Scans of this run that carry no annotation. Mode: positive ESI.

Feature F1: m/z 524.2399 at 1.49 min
medium, 5-30%: 86.0936,102.0532,179.1164,196.1345,212.1298,219.1130,244.1622,248.1480,321.1473,323.1581,333.1369,407.1829,440.2016,441.2057,470.2187
strong, 30-100%: 110.0693,164.1062,181.1323,194.1112,209.1269,217.1167,221.1274,227.1093,230.1356,239.1412,269.1511,293.1480,341.2227

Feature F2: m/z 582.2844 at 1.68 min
medium, 5-30%: 127.0908,142.0544,187.1067,208.1027,211.1087,226.1202,243.1259,244.1277,244.1672,248.1563,251.1348,293.1121,305.1128,339.1617,342.1525,358.1837,378.1871,387.1900,396.1815,422.2003,455.2271,455.9886,456.2501,497.2253,511.2434,527.2291
strong, 30-100%: 357.1740,454.2275

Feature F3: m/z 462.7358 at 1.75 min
medium, 5-30%: 84.0786,86.0982,101.0697,107.0466,126.0545,181.0950,181.1374,192.1047,195.1135,201.0810,210.1241,224.1052,225.1328,239.1542,240.1320,245.1086,250.1180,257.1022,271.1060,294.1131,318.1483,382.0839,382.1971,420.7136,435.7222,439.1125
strong, 30-100%: 136.0753,215.1400

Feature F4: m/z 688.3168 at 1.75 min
medium, 5-30%: 209.1040,228.1190,267.1064,297.0947,313.1010,341.2125,352.1860,379.1897,408.1846,409.2194,461.0355,509.2394,526.2634,527.2172,527.2698,594.2412,607.8379,616.2861,617.2677,634.2927,635.2832,652.3075,653.2981,670.2980,688.3240
strong, 30-100%: 110.0698,227.1143,397.2192

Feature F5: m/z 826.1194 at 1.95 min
weak, 0-5%: 146.0603,189.0727,624.0306
medium, 5-30%: 205.0981,623.0338
strong, 30-100%: 188.0706,622.0292

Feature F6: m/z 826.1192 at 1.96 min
weak, 0-5%: 146.0597,540.0096,624.0399
medium, 5-30%: 189.0730,205.0979,623.0322
strong, 30-100%: 188.0708,622.0281

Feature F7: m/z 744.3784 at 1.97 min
medium, 5-30%: 129.1041,188.0706,192.1046,207.1111,209.1291,237.1221,267.1212,418.2064,430.2095,433.2450,454.2270,458.2065,459.1888,582.3192,622.0224,672.3272,673.3409,708.3679,726.3580,727.3652
strong, 30-100%: 215.1403,446.2011,476.2147,660.3403,661.3411,690.3456,691.3495,744.3782

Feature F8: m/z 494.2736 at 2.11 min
medium, 5-30%: 127.0860,128.0966,150.0863,180.1023,181.0900,188.0731,194.1176,196.1317,198.1120,199.1135,212.0982,219.1390,228.1748,248.1472,285.1247,291.1664,293.1842,302.1080,311.1861,325.2029,335.2007,341.1956,441.2523
strong, 30-100%: 86.0944,212.1295,230.1426,263.1764,410.2294

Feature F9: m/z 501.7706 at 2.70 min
weak, 0-5%: 197.1273,226.1199,229.0980,230.1144,230.1584,272.1607,367.2338,421.1753,468.2465
medium, 5-30%: 86.0955,127.0854,136.0755,155.0803,169.1337,181.0974,183.1489,215.1387,249.1596,292.1292
strong, 30-100%: 229.1544

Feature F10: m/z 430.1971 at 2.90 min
weak, 0-5%: 86.0951,120.0822,188.0729,195.0746,235.1115,241.0834,256.1296,296.1632,332.1398,356.6714,358.1674,365.6796,372.1524,423.1946
medium, 5-30%: 260.1324,287.1566,310.1620,310.6642,311.1654,316.1433,317.1467,330.1417,371.6635,381.6717,407.1933
strong, 30-100%: 380.6628,381.1640,430.1961

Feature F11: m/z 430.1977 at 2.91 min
weak, 0-5%: 86.0976,98.0596,195.0751,251.1263,256.1099,260.1339,270.1312,342.6690,365.1968,407.1829
medium, 5-30%: 84.0437,199.1791,287.1567,310.6643,312.1609,316.1426,317.1410,330.1440,343.1540,365.6727,371.6638,381.6606,423.1938,428.2337
strong, 30-100%: 310.1601,380.6642,381.1640,430.1959

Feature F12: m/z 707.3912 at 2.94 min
medium, 5-30%: 86.0952,110.0732,129.1011,136.0749,141.1030,169.0980,183.1534,211.1458,214.1186,215.1232,284.1235,326.2120,376.2259,479.2619,486.7617,487.2600,529.3065,543.8096,600.8277,601.8376,626.3254,695.3801,705.3895,707.3934
strong, 30-100%: 116.0691,186.1233,543.3013,601.3343

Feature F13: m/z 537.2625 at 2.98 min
medium, 5-30%: 129.1055,213.1192,214.0893,263.1387,344.1523,379.1854,387.8257,519.2483,519.7507
strong, 30-100%: 86.0979,136.0751,150.0934,182.1154,198.1110,215.1348,216.1224,229.1521,280.1164,313.1565,315.1700,333.1830,343.1673,361.1808,362.1787,495.2395,495.7356,496.2578,510.2234

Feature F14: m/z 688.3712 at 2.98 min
weak, 0-5%: 215.1370,217.0882,245.1276,252.1349,485.2487,581.3499,685.3582
medium, 5-30%: 86.0951,183.1501,212.1017,217.1349,229.1560,231.1158,272.1573,293.1891,321.1851,337.2239,365.2178,399.1974,408.1925,440.2562,478.2748,484.2471,594.3220,609.3423,610.3410,686.3716
strong, 30-100%: 230.1145

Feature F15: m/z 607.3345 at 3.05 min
weak, 0-5%: 86.0947,115.0868,133.0598,183.1489,214.0846,217.1369,245.1317,339.2332,366.2197,388.1887,478.2985
medium, 5-30%: 136.0747,155.0826,185.1661,213.0859,213.1613,231.1135,233.1283,252.1337,337.2208,358.2130,365.2189,376.2214,399.1998,462.2703,594.3292,595.3206
strong, 30-100%: 230.1130

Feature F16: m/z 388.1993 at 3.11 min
medium, 5-30%: 169.1322,172.1488,197.1309,199.1448,289.1316,306.1570,311.1546,320.1484,321.1412,334.1520,338.6585,339.6523,346.6763,351.1575,352.6588,359.6668,361.6687,369.1645,379.1313,384.6648,386.1767
strong, 30-100%: 120.0785,171.1499,297.1407,368.6747

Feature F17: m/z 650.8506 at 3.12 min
weak, 0-5%: 86.0976,120.0808,133.0595,136.0748,202.1262,235.1428,244.1293,252.1328,298.1769,301.1932,338.2307,366.2216
medium, 5-30%: 155.0804,173.1280,183.1507,213.0860,231.1163,245.1291,300.1915,337.2236,365.2174,399.2033,463.2549,594.3287,595.3257,609.3415
strong, 30-100%: 201.1226,230.1134

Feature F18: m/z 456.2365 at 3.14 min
medium, 5-30%: 137.0770,155.0783,170.9456,199.0757,205.0997,224.1884,229.1569,230.1573,236.1458,266.1341,268.1291,270.1449,289.1043,294.1454,306.1103,325.1164,325.6649,338.2355,346.0698,362.1602,379.4310,405.1995,406.7029,422.1858,436.2879,439.1922
strong, 30-100%: 136.0751,235.1472

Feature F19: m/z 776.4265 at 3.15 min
medium, 5-30%: 86.0959,157.0812,169.1324,183.1465,197.1275,230.1172,246.1134,296.1969,331.1620,395.2691,397.2452,455.2615,456.2646,464.2134,464.7221,472.2963,527.2819,529.2965,584.3277,608.3449,626.3527,627.3582,707.4073,708.4130,725.4200,726.4167
strong, 30-100%: 245.1134,583.3244

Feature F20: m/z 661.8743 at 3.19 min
medium, 5-30%: 86.0952,120.0776,130.0629,136.0749,167.1173,169.1320,171.1095,183.1568,201.1239,229.1551,230.1125,243.1337,246.1175,247.1218,297.1858,298.1772,322.2097,326.1999,342.1773,343.1794,355.1485,397.2451,455.2549,468.3127,496.3182,555.3209,583.3260
strong, 30-100%: 245.1136

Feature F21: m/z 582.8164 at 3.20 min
medium, 5-30%: 86.0953,116.0690,136.0736,155.0816,159.0872,173.0968,189.0927,217.1315,227.1757,243.1310,248.1450,263.1754,287.1786,301.2115,302.1465,308.1632,321.1830,322.1850,383.2308,400.2070,454.2317,466.2353,484.2470,484.4705,485.2407,562.2518
strong, 30-100%: 229.1590,293.1814

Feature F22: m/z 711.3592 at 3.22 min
medium, 5-30%: 86.0955,120.0773,183.1522,187.1476,189.0916,226.1192,227.1062,244.1296,253.1362,323.1746,331.1551,332.1564,391.2337,429.2162,526.2647,568.2816,585.3228,599.3183,673.3441,673.8480,674.3464,698.3822,699.3829,700.3909,707.4525,708.4698,711.3690
strong, 30-100%: 428.2150

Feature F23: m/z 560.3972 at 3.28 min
medium, 5-30%: 84.0785,86.0944,101.0703,120.0852,129.0025,164.1081,166.0868,217.1302,227.1042,229.1548,253.0994,259.1160,267.1452,279.1550,280.1678,303.0737,335.1313,350.1835,351.0578,372.4151,377.2201,384.1205,397.0936,455.2730,472.2893,492.3015,498.7568
strong, 30-100%: 560.3981

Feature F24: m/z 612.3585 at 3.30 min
medium, 5-30%: 169.1313,189.0860,217.1311,247.1262,297.2102,298.2141,314.1876,325.1533,326.1673,342.1874,343.1819,369.2166,395.2741,427.2721,455.2639,456.2760,457.2674,473.2928,486.2671,492.3130,556.3367,584.3189
strong, 30-100%: 171.1514,199.1440,229.1541,245.1129,344.1801,583.3272

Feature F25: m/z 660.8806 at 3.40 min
medium, 5-30%: 86.0955,101.0696,169.1314,197.1282,199.1084,217.1321,229.1159,229.1519,296.1954,297.2024,326.1713,342.1730,345.1893,367.2658,395.2618,396.2682,425.2658,454.2291,455.2377,455.2547,456.2834,492.3143,554.3343,555.3333,583.3235,584.3239
strong, 30-100%: 227.1023,344.1823

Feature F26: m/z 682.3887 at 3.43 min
medium, 5-30%: 86.0948,169.1357,198.1289,201.1238,263.1382,296.1981,298.1833,323.1380,337.1556,340.1571,358.6603,361.2008,376.2187,397.2537,425.2514,452.1889,453.2617,495.7718,523.2905,525.3080,537.2943,591.3585,612.2880,620.3482,630.8257,653.3649
strong, 30-100%: 360.1917,679.8553

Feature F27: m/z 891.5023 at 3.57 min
medium, 5-30%: 150.0567,175.0762,212.1013,214.1181,226.9576,227.1779,245.1102,246.1203,263.1378,267.1272,331.1333,361.1945,524.2498,530.2972,539.2592,558.3386,678.7500,716.0217,736.4495,738.9717,783.8617,814.4597,815.9254,827.4120,867.3807,868.3710,889.4510
strong, 30-100%: 360.1919

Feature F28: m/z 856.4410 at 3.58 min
medium, 5-30%: 86.0967,173.1260,201.1185,226.1194,230.1131,241.0794,246.1114,263.1432,380.1984,391.2530,396.2804,397.2491,439.2569,453.2506,540.2731,556.7996,584.2930,625.2792,633.2668,675.3854,747.9731,771.1051,786.4239,791.4166,807.9205,849.4045,853.2238
strong, 30-100%: 245.1119

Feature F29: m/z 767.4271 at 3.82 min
medium, 5-30%: 86.0937,169.1312,197.1323,211.1333,229.1105,245.1349,304.1268,318.7031,352.1144,381.2130,409.1745,410.2168,480.2823,515.2841,518.2505,560.3000,585.3267,607.3566,608.3615,657.0723,679.4033
strong, 30-100%: 227.1010,310.1413,344.1815,409.2091,455.2651,508.2772,583.3264

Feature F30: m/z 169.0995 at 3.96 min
weak, 0-5%: 88.9826
medium, 5-30%: 82.0674,85.9443,86.9540,107.0108,114.0874,120.9769,123.0187,128.0582,139.1219,143.9968
strong, 30-100%: 84.9587

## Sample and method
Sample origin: Cutibacterium acnes
Mass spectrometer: maXis
Preparation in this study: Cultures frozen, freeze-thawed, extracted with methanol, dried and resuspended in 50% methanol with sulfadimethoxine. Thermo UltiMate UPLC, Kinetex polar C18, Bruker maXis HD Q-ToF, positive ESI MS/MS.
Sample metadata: material: bacterial culture; method: polar C18 reverse phase, positive ESI, maXis Q-ToF; medium: reinforced clostridial medium with bile salts; extract: methanol; time: 72 h anaerobic incubation; strain: Propionibacterium acnes HL072PA1
Dataset: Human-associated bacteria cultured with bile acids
